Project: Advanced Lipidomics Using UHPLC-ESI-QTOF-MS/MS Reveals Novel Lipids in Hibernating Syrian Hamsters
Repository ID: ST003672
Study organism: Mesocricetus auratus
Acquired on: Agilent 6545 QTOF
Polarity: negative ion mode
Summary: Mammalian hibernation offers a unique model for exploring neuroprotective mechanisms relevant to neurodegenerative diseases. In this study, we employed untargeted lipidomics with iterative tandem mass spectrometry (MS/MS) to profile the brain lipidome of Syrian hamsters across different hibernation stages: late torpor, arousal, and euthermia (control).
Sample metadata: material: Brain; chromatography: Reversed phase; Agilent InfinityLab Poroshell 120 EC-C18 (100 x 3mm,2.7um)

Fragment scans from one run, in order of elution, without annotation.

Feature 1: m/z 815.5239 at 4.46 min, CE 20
# Peak m/z	height
91.0528	10
137.0272	12
182.9732	14
283.2635	20
306.9939	16
331.0538	9
360.2227	11
470.8795	10
525.0158	11
532.3221	9
583.4737	18
584.2959	9
650.8997	8
684.3283	13
728.4769	9
734.9128	8
736.3646	15
739.2998	12
755.4877	9
784.4915	10
797.5184	11
815.5222	100

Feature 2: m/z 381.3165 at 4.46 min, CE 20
# Peak m/z	height
59.0134	10
98.9674	8
118.1559	8
141.0179	14
163.0749	9
172.0486	32
185.0425	11
190.0962	11
199.9923	13
205.2393	10
211.8374	18
214.7817	6
217.0027	7
237.2226	6
283.1697	11
283.2637	100
299.1443	12
322.3622	14
327.2773	11
347.6839	18
363.2556	22
381.3158	100

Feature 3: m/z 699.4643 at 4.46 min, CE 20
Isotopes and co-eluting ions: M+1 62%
# Peak m/z	height
132.0414	19
143.0721	31
168.0213	46
177.9519	18
181.0744	39
266.2728	38
280.9237	20
283.2633	29
291.1966	43
295.1856	18
344.1546	17
410.9916	31
480.1393	39
485.2697	17
490.4352	19
589.7366	36
590.1990	20
602.8960	24
656.8331	17
663.2888	17
690.9929	37
699.4591	100

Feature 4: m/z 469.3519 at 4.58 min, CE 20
# Peak m/z	height
59.0147	54
61.9887	100
122.9708	4
141.0159	65
183.0023	7
228.0761	6
265.0436	7
304.9336	5
409.2800	27

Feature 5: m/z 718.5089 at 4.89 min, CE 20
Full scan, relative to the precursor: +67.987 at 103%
# Peak m/z	height
61.9888	17
85.0058	18
117.8653	11
125.0606	12
141.0138	11
248.2504	16
256.2362	11
275.2960	12
295.2489	13
297.2419	23
298.2456	39
312.1671	23
325.8896	18
347.7274	15
372.9463	14
436.6572	12
453.6678	12
462.3029	20
474.2809	11
493.7166	18
518.9504	11
718.5101	100

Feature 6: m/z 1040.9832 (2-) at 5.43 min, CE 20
# Peak m/z	height
59.0118	7
66.7967	7
82.3262	7
113.8037	7
116.9691	9
141.0166	100
143.9894	8
215.8031	8
223.0190	28
345.6780	8
416.0580	5
471.3695	7
523.3210	6
950.4499	18
950.9562	14
980.4789	6
1011.1835	7
1186.7311	7
1254.4213	7
1285.5394	6
1371.4917	6
1551.5760	12

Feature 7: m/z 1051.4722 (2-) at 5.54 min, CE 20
# Peak m/z	height
72.3389	6
117.9754	22
141.0151	100
176.1936	6
182.9637	6
507.8091	6
624.6154	9
657.1447	6
731.0928	6
773.5412	8
915.6915	6
961.4497	47
961.9429	34
991.4557	21
991.9597	21
1021.4740	5
1021.9211	5
1022.3974	6
1127.5029	7
1226.0166	8
1399.9500	8
1675.2644	7

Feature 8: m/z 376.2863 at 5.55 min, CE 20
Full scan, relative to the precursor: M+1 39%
# Peak m/z	height
92.9560	5
98.0667	9
269.7029	3
289.2306	10
291.1248	4
292.7079	2
304.1411	4
311.2956	5
316.9075	3
324.0851	2
347.9430	1
356.2107	7
376.2862	100

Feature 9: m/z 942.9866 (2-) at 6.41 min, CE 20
# Peak m/z	height
50.5300	5
55.0793	8
101.4155	7
122.9664	5
219.0908	4
238.5170	4
359.9354	8
392.4655	5
405.7805	7
409.6886	11
551.0975	5
603.1719	5
716.9733	5
811.0206	6
873.2900	5
876.8769	8
882.7426	6
942.9858	100
971.6204	5
1040.2968	6
1107.5698	5
1274.8931	5

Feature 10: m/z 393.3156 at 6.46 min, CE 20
# Peak m/z	height
57.0043	19
59.0132	23
61.9888	10
63.0053	100
105.1315	5
106.0303	24
151.9774	9
169.9577	9
172.7917	24
189.9766	6
226.1057	12
255.2303	35
282.3166	5
283.2586	28
311.1667	71
311.2957	22
365.8004	10

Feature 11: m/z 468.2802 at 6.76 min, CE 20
# Peak m/z	height
59.0137	40
61.9887	100
96.9753	7
120.1471	6
138.9865	6
141.0146	58
180.9245	5
183.0026	18
192.0736	5
212.0148	8
223.0174	7
238.8576	9
287.9019	7
303.9111	5
331.1481	6
346.9493	9
350.3079	8
407.2813	9
408.2831	94
409.2838	8
454.9987	5

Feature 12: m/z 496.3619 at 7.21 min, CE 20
# Peak m/z	height
50.9211	10
77.0931	10
87.0092	29
109.9081	22
110.0070	100
111.0036	43
180.0424	12
190.1732	19
234.9959	12
258.2146	15
312.1239	10
322.8984	16
350.3780	12
400.7564	15
434.0829	11
436.2939	16
452.3148	9
464.3867	8
464.4262	22
478.3513	8
479.2656	25
494.7075	12

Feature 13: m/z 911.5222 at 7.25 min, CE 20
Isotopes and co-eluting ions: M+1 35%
# Peak m/z	height
61.9671	17
71.0062	19
121.0918	14
122.9709	14
223.1474	14
395.7564	16
404.2108	17
413.7018	16
520.4394	14
547.3036	17
634.6603	20
663.9412	14
747.5155	100
748.5204	55
779.7354	14
808.4492	26
820.1204	19
829.5231	32
868.7679	22
880.3392	17
908.9108	13
911.5217	13

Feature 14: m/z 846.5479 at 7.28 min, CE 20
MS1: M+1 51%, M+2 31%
# Peak m/z	height
141.0155	100
143.9890	10
151.8954	6
181.9731	9
297.0244	10
334.1719	4
481.1830	14
537.5187	4
538.9946	4
594.9657	18
600.0642	5
682.9416	7
690.4905	7
718.5755	7
746.5735	12
765.2626	10
780.5446	7
814.4879	6
822.4013	8
826.5321	13
837.0660	7
846.5433	10

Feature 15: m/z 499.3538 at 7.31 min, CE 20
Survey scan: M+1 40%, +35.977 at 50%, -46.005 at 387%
# Peak m/z	height
45.0550	2
65.0015	30
125.0956	14
141.0180	13
170.9561	10
183.1001	12
225.1193	19
229.0624	6
229.9680	2
250.8359	7
261.1324	18
312.3636	8
326.3052	4
391.8949	5
413.1643	4
415.9159	4
417.2259	5
436.7033	6
443.1722	9
449.0008	5
457.8355	9
499.3544	100

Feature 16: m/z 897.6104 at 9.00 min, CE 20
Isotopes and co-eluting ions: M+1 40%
# Peak m/z	height
146.0089	9
147.0042	39
154.8820	14
157.0861	8
165.0286	16
166.0165	15
167.0107	100
210.8326	11
386.8886	9
548.1728	7
648.4624	17
715.5690	8
728.5107	9
739.4976	12
744.4954	22
750.4904	15
751.4521	10
781.8125	6
816.5909	8
817.2164	7
833.0103	6
862.3989	8

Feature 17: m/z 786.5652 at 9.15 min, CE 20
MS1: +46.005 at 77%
# Peak m/z	height
59.0134	7
62.9529	11
77.9972	17
103.0831	16
123.1220	36
161.8840	7
216.2510	13
259.0966	19
281.2473	27
344.3873	21
366.3095	14
435.3422	9
437.1003	10
482.1441	11
500.8868	16
511.3850	10
519.9325	21
526.4183	8
655.1599	13
689.3682	19
726.5881	9
786.5662	100

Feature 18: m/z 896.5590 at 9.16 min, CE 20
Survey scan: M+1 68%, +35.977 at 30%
# Peak m/z	height
78.9599	24
141.0179	41
146.0090	39
147.0058	28
255.2276	34
259.9872	19
266.9253	18
277.0573	35
280.0208	39
358.1679	18
391.2277	23
485.0941	19
517.6686	20
648.9926	27
661.4814	100
729.4684	28
743.4882	58
751.4619	21
810.5160	22
811.4752	55
823.0390	32
825.4833	20

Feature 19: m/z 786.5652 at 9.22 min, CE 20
# Peak m/z	height
59.0130	5
281.2512	6
726.5867	100
727.5917	12
786.5595	7

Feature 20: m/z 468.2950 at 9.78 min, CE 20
# Peak m/z	height
59.0136	32
61.9887	100
141.0173	13
183.0026	6
223.0178	6
407.2806	20
408.2819	88
409.2757	9

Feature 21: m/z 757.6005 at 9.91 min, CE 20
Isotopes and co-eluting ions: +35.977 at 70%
# Peak m/z	height
59.0157	10
90.0245	11
90.0575	5
107.1375	7
125.0251	8
149.9572	12
172.9469	4
362.2861	5
394.8105	5
428.9867	18
487.4689	9
490.1273	14
511.0013	6
511.9916	8
530.5951	12
534.2764	13
576.5268	13
577.5452	12
619.8740	11
665.0162	6
754.9529	5
757.6008	100

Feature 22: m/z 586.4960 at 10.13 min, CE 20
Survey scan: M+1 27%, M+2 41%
# Peak m/z	height
48.0660	51
56.0041	32
59.0130	54
73.0498	84
129.8702	45
142.8766	33
148.8531	34
237.8968	31
242.2316	40
253.7887	82
277.0280	100
280.9294	68
286.9718	62
304.8547	63
307.8478	16
340.9922	78
486.3340	55
512.1229	15

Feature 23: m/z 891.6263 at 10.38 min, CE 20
# Peak m/z	height
46.0471	4
62.0381	20
85.9112	6
96.9585	31
122.9711	7
179.8304	5
204.1010	18
245.8531	9
299.9964	6
311.1017	12
358.3983	8
398.8042	5
412.7618	8
517.7557	10
664.0043	9
678.2910	15
720.5144	5
723.4427	5
755.7936	5
810.7139	4
815.2767	5
891.6297	100

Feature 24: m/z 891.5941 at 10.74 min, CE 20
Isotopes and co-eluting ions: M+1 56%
# Peak m/z	height
116.9691	6
130.8305	4
289.2958	7
289.8103	5
301.9136	9
305.7173	7
335.6681	5
365.9173	10
442.9829	11
546.2957	7
548.6618	4
560.7588	14
579.2922	4
623.8173	7
670.8361	6
695.2933	9
699.1745	7
724.8771	10
753.6076	5
759.5624	6
826.5523	9
891.5931	100

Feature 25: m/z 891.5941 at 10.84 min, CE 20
# Peak m/z	height
42.9542	9
101.0240	14
124.9948	28
136.0810	20
143.9916	15
183.1001	10
241.0061	8
326.9650	16
431.4879	22
438.9255	34
473.4097	9
581.3091	10
588.9164	8
610.6394	21
689.5959	14
759.6329	8
790.9661	9
802.9750	10
816.0158	16
853.2401	13
859.5944	14
891.5951	100

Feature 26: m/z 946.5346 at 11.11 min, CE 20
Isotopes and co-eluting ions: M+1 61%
# Peak m/z	height
59.0135	19
118.9693	27
122.9671	11
141.0138	12
333.3022	10
345.4128	15
352.7499	19
363.0578	13
366.2231	14
583.1206	14
700.5261	23
782.5290	100
783.5382	12
804.2263	10
807.5505	15
864.5248	10
864.6169	52
865.6165	12
871.9294	13
906.7067	10
926.5123	10
946.5364	23

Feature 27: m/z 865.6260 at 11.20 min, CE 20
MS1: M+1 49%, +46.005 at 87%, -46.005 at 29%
# Peak m/z	height
156.0997	11
210.0967	4
229.2728	11
244.1675	7
267.0556	5
303.2311	9
312.6831	9
344.2195	7
479.4769	8
556.9217	4
618.9464	9
658.4828	5
701.5543	6
702.5504	6
703.1308	5
723.4929	4
768.5608	5
783.5360	23
825.6331	6
827.5812	10
843.1085	5
865.6285	100

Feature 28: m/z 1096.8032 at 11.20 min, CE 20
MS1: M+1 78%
# Peak m/z	height
44.9990	7
101.0240	6
112.9896	6
297.1561	5
325.1825	100
326.1869	12
381.2570	5
471.4376	6
558.8096	4
730.9614	4
812.0004	4
1078.7656	4
1084.9720	5
1096.8008	27

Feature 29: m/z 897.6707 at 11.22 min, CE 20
# Peak m/z	height
88.9389	5
98.9491	4
99.0222	100
126.0584	87
126.9368	15
127.0542	86
141.0096	5
292.7697	6
431.9095	4
595.0803	5
610.2908	8
654.7189	8
693.7270	7
770.6253	15
823.6292	4
824.6052	8
837.5471	9
870.1670	4
878.6533	6

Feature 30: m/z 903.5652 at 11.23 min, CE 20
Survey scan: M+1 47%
# Peak m/z	height
100.9339	15
101.9343	9
130.9435	100
131.0336	6
131.9453	30
142.0196	9
241.2158	5
255.8026	5
339.1905	4
721.2983	5
740.9263	5
771.6214	4
844.6046	6
882.3207	5
903.5767	6

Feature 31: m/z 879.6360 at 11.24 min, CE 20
# Peak m/z	height
80.9149	25
130.0407	8
273.0290	8
314.1725	9
336.3671	8
386.4381	8
458.1477	10
538.6149	7
577.4604	10
700.5313	12
704.7445	10
734.8491	9
795.5677	7
796.6359	12
797.6287	24
818.6155	7
819.6144	100
820.6152	17
825.0343	8
834.7446	11
853.0217	7
879.6334	22

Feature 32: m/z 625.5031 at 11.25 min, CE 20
# Peak m/z	height
59.0139	25
564.5356	6
565.5402	100
566.5434	6

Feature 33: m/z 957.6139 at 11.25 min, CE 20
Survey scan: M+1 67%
# Peak m/z	height
100.9329	37
101.9344	10
125.0373	6
158.9752	100
159.9748	24
161.0666	10
169.0845	5
207.9416	7
211.0393	6
219.0501	6
241.0973	5
305.2131	8
309.6856	5
413.4547	6
561.2190	9
666.9176	5
711.4856	6
766.6947	7
793.5521	7
805.9819	10
833.5536	5
843.1017	10

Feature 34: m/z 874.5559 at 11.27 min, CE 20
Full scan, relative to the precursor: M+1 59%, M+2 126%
# Peak m/z	height
103.0035	42
170.8558	8
203.2082	20
268.1073	24
308.2216	9
309.1473	9
309.1747	27
309.3795	13
337.0930	16
357.3821	27
357.8062	20
403.1774	8
453.6893	18
509.2014	19
622.5847	20
634.6165	12
647.1258	20
651.3227	22
792.5064	13
792.5552	80
792.7274	14
874.5546	100

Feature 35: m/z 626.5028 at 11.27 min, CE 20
# Peak m/z	height
59.0140	23
61.9886	50
564.5350	5
565.5386	12
566.5423	100
567.5459	4

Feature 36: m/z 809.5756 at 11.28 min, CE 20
# Peak m/z	height
99.9650	5
126.9446	6
243.1952	5
254.2152	4
281.2462	19
282.2465	6
462.2923	6
485.2580	5
534.2764	5
591.5502	5
687.5988	7
727.5464	100
727.5924	6
728.5462	8
759.6028	7
771.6179	19
772.6234	7
790.5181	4
793.4907	6

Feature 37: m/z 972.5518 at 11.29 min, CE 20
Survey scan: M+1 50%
# Peak m/z	height
60.0158	10
141.0152	24
225.0000	14
245.7871	16
279.2944	13
364.8351	22
480.5288	16
540.0190	12
560.5851	10
614.3148	12
726.5428	42
727.5392	20
750.9323	19
808.4790	11
808.5464	100
809.0028	11
809.5564	10
830.2027	12
886.3610	10
890.6406	14
891.4891	10
972.5485	38

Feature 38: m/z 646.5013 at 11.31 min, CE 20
# Peak m/z	height
78.9194	14
80.9168	100
96.9755	5
606.4883	10
607.4963	5
626.4974	24
627.4941	8

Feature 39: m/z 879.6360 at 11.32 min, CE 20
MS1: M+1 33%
# Peak m/z	height
80.9136	37
123.0788	25
130.9497	18
303.2330	16
311.1731	14
313.1648	82
314.1659	31
319.8701	16
411.9071	57
456.3048	24
457.3909	15
462.2913	29
465.7283	14
478.1265	14
596.5730	34
670.4071	21
797.5192	20
797.6355	56
819.6116	100
820.7576	21
851.2766	34
869.0928	15

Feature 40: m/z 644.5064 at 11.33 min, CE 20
# Peak m/z	height
78.9190	100
606.4871	5
624.5026	11

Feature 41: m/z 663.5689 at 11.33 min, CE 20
# Peak m/z	height
59.0131	6
61.9882	7
95.9777	5
97.9708	6
98.0270	37
99.0234	100
255.2349	5
319.0130	5
501.8832	4
520.2097	5
548.5903	5
603.5572	6
624.5026	10
626.5013	5

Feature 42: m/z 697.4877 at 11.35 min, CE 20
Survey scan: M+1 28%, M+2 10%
# Peak m/z	height
59.0129	7
84.0541	6
89.0247	5
99.0241	4
100.9333	48
101.1147	4
101.9333	10
130.9438	100
131.0353	26
131.9449	41
132.9413	5
201.0046	5
207.1152	5
368.9668	7
479.9335	5
573.5935	5
630.8057	5
637.5966	6
695.6140	5
697.4899	12

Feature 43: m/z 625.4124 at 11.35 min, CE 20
# Peak m/z	height
59.0138	16
564.5359	11
565.5404	100

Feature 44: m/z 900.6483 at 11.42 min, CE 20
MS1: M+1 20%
# Peak m/z	height
60.0170	6
103.0026	6
138.0773	4
141.0158	100
142.0184	21
149.9704	6
202.8963	5
204.0760	4
412.0508	8
744.6047	20
767.6860	6
818.6453	10
826.6119	4
842.2107	5
900.6489	23

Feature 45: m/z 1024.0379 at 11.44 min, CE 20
# Peak m/z	height
102.9757	100
138.9333	13
180.9716	18
194.0843	12
245.9149	21
282.7021	16
357.9245	24
379.9366	46
397.9785	21
469.9431	47
529.6243	15
581.9548	50
603.9572	41
675.6323	22
693.9650	20
788.2017	13
809.1736	17
817.7255	19
827.9830	31
847.3715	12
892.8278	17
963.6005	16

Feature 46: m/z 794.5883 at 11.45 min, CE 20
# Peak m/z	height
186.7956	37
193.0932	51
227.1991	48
254.1434	32
313.1624	38
356.1255	32
357.0573	67
359.2935	100
360.3019	42
381.1217	36
430.9829	52
438.3360	38
464.2826	33
464.9937	48
482.8918	53
488.2753	46
500.4983	39
509.5962	31
544.6641	29
730.9521	45
744.6103	53
794.5962	93

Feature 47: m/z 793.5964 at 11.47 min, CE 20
# Peak m/z	height
60.0184	10
118.9202	7
125.0218	10
171.0649	10
202.9904	5
229.9940	5
232.1654	7
331.2625	12
353.8799	11
359.2953	12
399.3688	9
420.1870	9
519.3065	12
525.3104	6
571.9720	6
689.5323	6
692.1240	5
719.5353	6
741.3801	10
743.6007	12
757.2560	8
793.5948	100

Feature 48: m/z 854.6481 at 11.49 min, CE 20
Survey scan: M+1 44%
# Peak m/z	height
64.0027	10
64.9991	17
98.0269	12
99.0086	16
99.0229	100
130.1234	7
160.1592	8
170.8195	10
194.9908	9
207.8320	12
215.2097	9
282.2466	16
286.0871	12
414.1866	6
580.9408	7
632.4212	16
725.0920	9
764.4735	7
775.0115	7
807.5308	5
845.2590	15
854.6555	8

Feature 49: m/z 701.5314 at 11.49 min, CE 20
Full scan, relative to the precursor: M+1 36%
# Peak m/z	height
43.0440	5
59.0139	100
90.1283	7
123.1367	5
149.1196	4
153.9969	4
256.2359	6
291.1605	4
419.2540	6
437.3089	7
482.0413	5
500.9364	5
603.8264	7

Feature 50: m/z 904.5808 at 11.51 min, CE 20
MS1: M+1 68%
# Peak m/z	height
59.0131	8
116.9721	100
117.0187	24
118.0238	9
141.0152	6
143.9859	10
189.0732	6
218.0272	6
283.2646	5
348.2157	7
364.2575	5
381.1897	12
439.4829	6
724.4937	5
768.1169	8
799.2888	9
822.6475	9
844.6319	19
845.6221	4
845.6711	5
872.2033	4

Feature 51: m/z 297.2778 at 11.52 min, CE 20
# Peak m/z	height
41.9994	19
83.0404	3
95.0379	8
149.1624	13
150.8862	15
165.0105	24
171.1330	12
235.2090	9
240.0767	31
251.0311	10
253.2188	20
270.0635	12
273.2643	21
279.2349	26
281.3248	13
297.2784	100

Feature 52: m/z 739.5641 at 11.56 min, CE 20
# Peak m/z	height
112.9842	22
118.9202	10
147.0691	12
220.7505	18
243.8026	9
255.2305	12
275.8439	16
306.9518	10
309.2785	47
363.2580	17
417.9244	20
426.1836	13
456.7475	19
479.5454	12
508.6866	10
526.4824	22
527.3195	15
547.7755	16
653.3376	21
722.4556	11
726.3558	23
739.5661	100

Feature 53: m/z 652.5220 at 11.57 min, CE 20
# Peak m/z	height
59.0139	27
61.9875	30
83.0499	4
115.0714	5
127.0387	4
366.2716	6
590.5538	5
591.5495	18
592.5560	100

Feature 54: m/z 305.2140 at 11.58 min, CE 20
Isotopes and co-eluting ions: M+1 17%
# Peak m/z	height
59.0136	60
79.9574	36
101.9553	3
136.1785	6
141.0145	55
142.0189	5
172.9558	24
178.0849	8
193.1320	12
227.9751	7
253.7615	6
254.0807	2
285.0443	11
305.2131	100

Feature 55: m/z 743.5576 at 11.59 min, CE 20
# Peak m/z	height
186.8955	5
255.2320	10
281.2489	100
283.2625	41
309.2796	21
452.2758	7
558.8540	5
739.8893	5
743.5616	39

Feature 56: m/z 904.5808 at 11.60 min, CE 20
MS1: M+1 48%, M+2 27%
# Peak m/z	height
100.9334	30
116.9727	15
130.9430	100
311.2897	4
430.7615	4
772.6227	4

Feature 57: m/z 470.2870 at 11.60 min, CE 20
# Peak m/z	height
59.0147	20
61.9881	100
116.1025	5
141.0142	19
170.9600	5
249.9725	5
359.1691	6
408.2779	9
409.2885	5
410.2813	64
411.2734	5
451.3230	10

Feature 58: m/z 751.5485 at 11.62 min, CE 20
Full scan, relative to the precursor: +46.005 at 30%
# Peak m/z	height
74.9932	9
85.0282	8
104.1125	9
140.0089	12
141.0160	24
197.1751	10
198.0207	19
223.0386	10
281.2550	13
285.1673	29
307.2682	9
370.0789	21
423.9669	9
430.5283	16
468.1617	25
468.2516	20
488.2290	22
513.3372	14
537.2776	12
580.9629	9
653.4977	10
751.5497	100

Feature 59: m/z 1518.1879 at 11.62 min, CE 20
# Peak m/z	height
41.7053	13
56.1028	16
94.5475	11
226.1466	10
249.9945	9
257.6725	11
261.1377	16
339.5677	13
391.1863	10
426.5215	12
457.9991	11
473.5603	9
662.2156	34
744.5505	100
961.4772	10
1076.8950	10
1380.0510	11
1405.2869	15
1428.0245	12
1429.1218	10
1448.1554	21
1518.1888	84

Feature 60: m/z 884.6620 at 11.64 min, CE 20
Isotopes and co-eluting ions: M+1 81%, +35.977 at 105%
# Peak m/z	height
44.9245	6
84.0116	28
85.0082	100
88.9751	8
98.9374	14
99.0227	60
106.9417	8
140.0089	21
209.0350	11
339.2092	6
412.1196	6
510.3811	6
657.9125	9
773.4822	9
798.6396	22
799.6504	10
824.6557	55
825.6569	12
844.6543	16
864.6567	11
866.5369	9
884.6669	10

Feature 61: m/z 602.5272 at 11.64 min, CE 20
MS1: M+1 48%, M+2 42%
# Peak m/z	height
61.9886	52
85.0062	100
98.0908	23
141.0142	26
229.7835	69
243.2496	26
248.8530	38
285.8543	21
311.1720	40
319.7770	53
406.2361	33
409.7023	59
445.1642	21
456.8094	31
470.2463	31
482.0009	36
483.5490	31
488.2944	24
541.4090	33
557.4221	19
560.5112	26
582.3508	25

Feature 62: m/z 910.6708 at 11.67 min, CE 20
# Peak m/z	height
98.0285	10
99.0228	100
225.0345	7
250.7974	5
259.1868	11
281.2471	6
311.1689	10
311.3206	6
370.9063	8
380.3668	5
405.8442	8
415.1161	5
425.2881	8
505.4785	6
571.9470	6
639.6758	9
725.1483	6
778.5527	8
810.6446	6
814.1409	7
850.6378	6
850.6722	7

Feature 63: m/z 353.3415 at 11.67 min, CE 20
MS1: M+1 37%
# Peak m/z	height
71.0501	5
73.0291	5
147.0014	8
160.8108	3
185.1513	5
221.8625	3
223.8437	5
239.7610	4
255.2266	7
272.2372	2
275.1642	6
310.9282	6
350.9248	3
351.0485	1
353.3423	100
